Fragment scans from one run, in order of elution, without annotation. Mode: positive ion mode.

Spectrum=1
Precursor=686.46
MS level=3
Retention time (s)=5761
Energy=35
668.515,45
667.519,11
555.428,56
554.282,31
537.329,27
536.401,20
510.418,10
509.221,32
508.303,15
460.300,15
459.245,11
456.276,20
455.266,15
442.346,100
441.256,98
424.313,23
423.316,28
396.249,34
395.157,20
329.204,11
326.151,10
227.057,17
$$$$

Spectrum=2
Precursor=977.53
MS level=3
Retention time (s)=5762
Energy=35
959.622,45
958.126,23
864.886,12
864.049,46
862.865,27
846.727,24
845.352,22
749.523,36
732.917,17
731.901,27
713.477,8
701.389,13
668.581,55
667.546,100
624.142,17
617.403,34
604.395,13
553.134,14
518.371,12
490.731,11
423.118,15
406.561,11
$$$$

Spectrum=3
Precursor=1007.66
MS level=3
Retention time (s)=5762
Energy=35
989.394,41
962.585,100
894.976,99
876.556,81
810.867,28
762.693,19
710.524,39
686.598,52
648.635,61
629.788,34
586.160,81
582.636,41
405.616,41
$$$$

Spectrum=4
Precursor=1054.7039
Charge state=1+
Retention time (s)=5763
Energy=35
1037.603,100
1036.657,43
1024.241,18
978.836,8
967.927,9
924.749,11
923.776,37
878.889,25
820.820,14
757.438,28
712.668,14
695.162,11
686.384,29
685.468,38
629.432,15
597.414,21
534.098,10
441.257,11
370.218,8
$$$$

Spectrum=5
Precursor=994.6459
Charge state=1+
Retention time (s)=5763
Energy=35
978.628,12
977.552,65
967.599,6
882.576,20
881.729,7
865.515,6
864.521,19
863.822,6
836.513,15
835.641,6
767.511,9
687.459,12
686.456,100
685.431,49
668.551,11
654.332,8
555.333,17
554.194,11
537.324,8
536.273,8
442.369,6
441.269,9
$$$$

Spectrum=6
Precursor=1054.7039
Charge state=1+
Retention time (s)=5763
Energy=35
1038.497,100
1020.579,19
992.838,44
991.763,5
971.606,7
943.861,9
925.185,11
923.720,8
897.023,10
891.301,5
842.538,7
828.732,5
812.724,6
808.322,5
719.387,71
705.477,7
685.445,11
654.420,6
590.510,7
485.135,6
467.166,5
441.356,6
$$$$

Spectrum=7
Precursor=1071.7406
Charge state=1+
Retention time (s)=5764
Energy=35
1053.606,100
1035.690,7
1007.833,43
957.973,10
956.735,6
940.662,10
912.556,24
857.335,7
844.110,7
827.583,17
720.489,50
719.340,36
712.655,7
701.728,29
637.593,12
630.914,8
602.477,6
597.843,7
589.321,8
566.659,6
476.470,10
475.365,10
$$$$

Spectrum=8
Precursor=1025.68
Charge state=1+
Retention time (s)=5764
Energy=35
1007.732,100
1007.050,23
1003.005,11
989.921,6
912.546,12
894.666,7
876.316,7
811.304,16
797.582,6
795.528,5
781.497,8
779.270,5
762.762,6
698.551,6
688.487,25
687.320,18
583.342,6
567.320,6
566.455,5
453.176,6
425.154,10
339.651,7
$$$$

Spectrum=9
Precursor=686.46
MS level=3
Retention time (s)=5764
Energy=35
668.437,44
650.359,21
569.306,19
555.524,53
554.523,29
537.203,35
536.269,16
527.295,35
509.269,30
460.410,31
459.299,17
456.239,34
455.183,24
442.365,98
441.291,100
424.229,27
423.118,25
396.151,27
395.224,31
343.132,18
281.139,16
227.058,27
$$$$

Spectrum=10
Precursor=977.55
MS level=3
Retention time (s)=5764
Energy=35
959.489,43
949.689,11
931.984,11
892.537,12
890.686,11
864.525,83
863.295,14
846.490,38
844.882,19
818.237,22
748.909,30
747.073,12
733.385,14
668.538,100
667.469,38
622.485,12
618.369,20
537.309,14
536.343,22
519.135,12
441.366,11
405.982,12
$$$$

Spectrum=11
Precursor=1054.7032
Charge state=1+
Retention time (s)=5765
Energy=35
1038.582,100
1028.711,7
1020.383,9
994.694,5
992.625,19
974.548,4
925.718,9
858.349,4
822.621,7
812.688,7
794.579,12
719.475,54
714.951,6
705.390,20
701.648,8
697.464,4
687.126,6
685.306,6
582.166,5
580.167,5
485.281,8
475.271,5
$$$$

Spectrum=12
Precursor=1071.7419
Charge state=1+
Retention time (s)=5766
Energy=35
1053.569,100
1035.474,13
1007.702,36
1006.523,11
989.547,11
964.932,8
958.687,13
940.344,22
843.584,7
842.771,9
824.909,8
792.828,8
720.533,76
719.352,27
701.591,11
656.324,14
630.238,17
619.510,8
596.599,13
588.370,11
498.911,16
475.198,11
$$$$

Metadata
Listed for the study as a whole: food metagenome, blank sample
Mass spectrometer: LTQ-FT (Thermo Fisher Scientific)
Run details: organism: food metagenome; food: Natto
Dataset: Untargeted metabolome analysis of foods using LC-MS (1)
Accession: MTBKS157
